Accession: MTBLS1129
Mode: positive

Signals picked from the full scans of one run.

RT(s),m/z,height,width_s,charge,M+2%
370,496.859,2.3e4,2,1,-
370,459.246,1.9e4,3,1,-
370,336.219,1.7e4,3,1,-
370,564.313,1.1e4,3,1,23
370,295.193,7.0e3,3,-,-
370,586.305,6.3e3,3,1,-
370,269.163,5.3e3,3,-,-
370,502.346,5.2e3,2,1,-
370,318.117,4.9e3,3,-,-
370,557.800,4.7e3,2,2,-
370,497.972,4.5e3,2,-,-
370,356.527,4.5e3,2,3,-
370,665.257,4.2e3,3,1,-
370,354.230,4.0e3,2,-,-
370,618.248,4.0e3,3,-,-
370,165.990,4.0e3,4,-,-
370,648.273,3.5e3,2,1,-
370,619.261,3.3e3,3,-,-
370,762.972,3.1e3,2,2,-
370,527.312,3.0e3,3,2,-
370,406.758,2.9e3,3,2,-
370,602.271,2.9e3,3,-,-
370,576.278,2.9e3,2,-,-
370,478.325,1.9e4,3,1,-
370,276.654,1.9e4,3,2,-
370,301.633,1.2e4,3,2,-
370,507.321,6.6e3,2,2,-
370,318.625,5.6e3,4,-,-
370,269.647,4.9e3,3,-,-
370,280.671,4.5e3,4,-,-
370,250.627,4.0e3,3,-,-
370,374.188,3.5e3,3,2,-
370,549.308,3.1e3,3,2,-
371,281.243,3.3e3,4,-,-
371,341.320,5.4e3,5,-,-
371,504.342,3.8e3,3,-,-
372,435.284,5.0e3,28,-,-
372,125.082,3.6e3,8,-,-
373,502.290,3.1e3,4,-,-
373,301.076,3.6e3,37,-,-
373,61.008,6.3e3,111,-,-
373,259.631,3.8e3,3,-,-
374,184.003,8.7e3,3,-,-
374,115.962,5.1e3,112,-,-
374,414.336,4.6e3,3,1,-
374,217.107,3.2e3,3,-,-
374,255.945,9.5e3,16,-,-
374,359.189,6.6e3,3,1,-
374,225.911,3.9e3,16,-,-
374,282.903,3.4e3,7,-,-
374,285.221,6.1e3,2,-,-
374,91.505,4.7e3,56,-,-
374,371.264,4.6e3,32,-,-
374,99.513,4.3e3,60,-,-
374,271.633,3.7e3,3,-,-
374,526.287,3.1e3,3,-,-
374,343.221,3.1e3,2,-,-
375,499.212,4.1e3,3,-,-
375,184.985,3.6e3,50,-,-
375,229.139,3.4e3,8,-,-
375,796.537,1.0e4,3,1,-
375,255.942,7.8e3,3,-,-
375,398.327,6.1e3,4,1,-
375,90.507,1.1e4,60,-,-
375,327.231,5.2e3,3,1,-
375,334.632,5.9e3,2,-,-
375,631.313,3.0e3,2,-,-
376,757.467,1.1e4,3,-,-
376,331.180,7.0e3,2,-,-
376,546.593,6.6e3,2,-,-
376,143.091,3.5e3,3,-,-
376,647.297,2.9e3,3,-,-
376,336.309,2.2e4,2,1,-
376,265.596,5.0e3,2,-,-
376,316.232,4.4e3,3,-,-
376,782.559,4.3e3,4,1,-
376,584.307,4.0e3,2,-,-
376,725.554,3.5e3,3,-,-
376,509.263,3.3e3,1,-,-
376,255.631,2.4e4,2,-,-
376,490.223,1.8e4,2,-,-
376,538.245,1.6e4,2,1,-
376,151.096,1.3e4,2,1,-
376,329.209,9.6e3,2,1,-
376,390.336,8.3e3,2,1,-
376,555.234,7.6e3,2,-,-
376,288.600,7.2e3,2,-,-
376,375.206,7.0e3,3,-,-
376,380.337,5.9e3,2,-,-
376,560.224,5.7e3,2,-,-
376,467.208,5.1e3,2,-,-
376,519.802,4.9e3,2,-,-
376,274.602,4.3e3,2,-,-
376,622.198,4.0e3,2,-,-
376,484.752,3.3e3,2,-,-
376,718.883,3.1e3,1,-,-
376,561.140,3.1e3,2,-,-
376,297.604,3.0e3,2,-,-
376,401.287,2.9e3,3,-,-
377,945.520,1.9e4,2,1,-
377,454.792,1.3e4,1,-,-
377,282.281,1.3e4,3,-,-
377,433.231,1.3e4,3,1,-
377,472.214,1.0e4,3,-,-
377,907.573,6.9e3,2,1,-
377,492.737,6.8e3,2,-,-
377,510.212,6.7e3,2,-,-
377,474.262,5.9e3,2,-,-
377,465.276,5.7e3,2,2,-
377,165.102,4.3e3,2,-,-
377,431.186,4.2e3,3,-,-
377,365.133,4.1e3,2,-,-
377,393.238,3.8e3,3,-,-
377,691.464,3.6e3,3,-,-
377,353.164,3.5e3,2,-,-
377,238.636,3.1e3,2,-,-
377,513.262,2.3e4,2,2,-
377,603.297,1.6e4,2,1,18
377,282.277,1.3e4,2,-,-
377,505.276,8.5e3,2,2,-
377,540.321,7.2e3,3,2,-
377,739.903,7.1e3,2,2,-
377,929.541,3.2e3,2,-,-
377,486.300,2.6e4,2,2,-
377,472.767,9.9e3,3,-,-
377,259.147,9.5e3,4,-,-
377,993.120,9.3e3,2,1,-
377,463.763,6.7e3,3,2,-
377,494.517,5.7e3,1,-,-
377,988.066,4.7e3,2,-,-
377,390.756,4.2e3,2,-,-
377,342.513,3.7e3,2,-,-
377,310.628,3.2e3,2,-,-
377,744.957,3.1e3,3,2,-
377,570.264,3.0e3,2,-,-
378,752.944,1.1e4,2,1,-
378,482.738,1.1e4,4,2,-
378,971.593,1.1e4,2,1,24
378,450.359,9.6e3,3,-,-
378,582.298,6.8e3,2,-,-
378,760.926,5.4e3,3,2,-
378,302.139,5.2e3,2,-,-
378,474.750,4.7e3,3,-,-
378,412.771,3.8e3,3,2,-
378,761.923,3.3e3,2,-,-
378,297.148,1.2e4,4,2,-
378,990.118,6.9e3,2,2,-
378,838.178,6.7e3,2,3,-
378,981.627,5.5e3,2,2,-
378,647.435,5.4e3,5,1,-
378,290.177,4.6e3,5,-,-
378,362.519,4.2e3,3,3,-
378,660.491,3.5e3,2,-,-
378,729.409,3.5e3,3,-,-
378,218.986,3.1e3,4,-,-
378,525.299,2.2e4,3,2,-
378,177.957,1.6e4,5,-,-
378,503.281,1.5e4,2,-,-
378,342.335,9.7e3,4,-,-
378,926.516,8.5e3,3,1,-
378,543.274,8.1e3,4,1,-
378,685.390,6.0e3,3,1,-
378,136.931,4.2e3,5,-,-
378,361.517,3.4e3,3,3,-
378,519.815,2.9e3,3,-,-
379,259.658,2.5e4,4,2,-
379,269.647,2.4e4,5,-,-
379,517.312,2.2e4,3,-,-
379,289.177,2.0e4,5,2,-
379,992.109,1.9e4,2,-,-
379,771.965,1.9e4,2,2,-
379,992.395,1.6e4,2,-,-
379,522.797,1.5e4,3,1,-
379,516.047,1.4e4,2,-,-
379,500.987,1.2e4,2,-,-
379,507.553,9.5e3,2,-,-
379,277.665,8.9e3,6,2,-
379,268.318,8.5e3,3,-,-
379,478.554,8.5e3,2,-,-
379,730.404,7.2e3,3,2,-
379,291.622,6.7e3,3,-,-
379,159.947,6.3e3,4,-,-
379,260.658,5.9e3,4,2,-
379,148.532,5.3e3,5,-,-
379,140.543,5.2e3,5,-,-
379,298.145,5.0e3,4,2,-
379,681.425,5.0e3,2,3,-
379,275.634,4.8e3,4,-,-
379,314.029,4.6e3,4,-,-
379,295.641,3.9e3,2,-,-
379,791.950,3.8e3,3,-,-
379,763.619,3.6e3,2,-,-
379,872.852,3.3e3,3,3,-
379,307.263,3.2e3,3,-,-
379,518.732,2.0e4,5,-,-
379,258.643,1.7e4,4,-,-
379,351.202,1.4e4,3,3,-
379,521.640,1.3e4,3,3,-
379,374.188,1.2e4,4,2,-
379,534.791,1.2e4,4,1,12
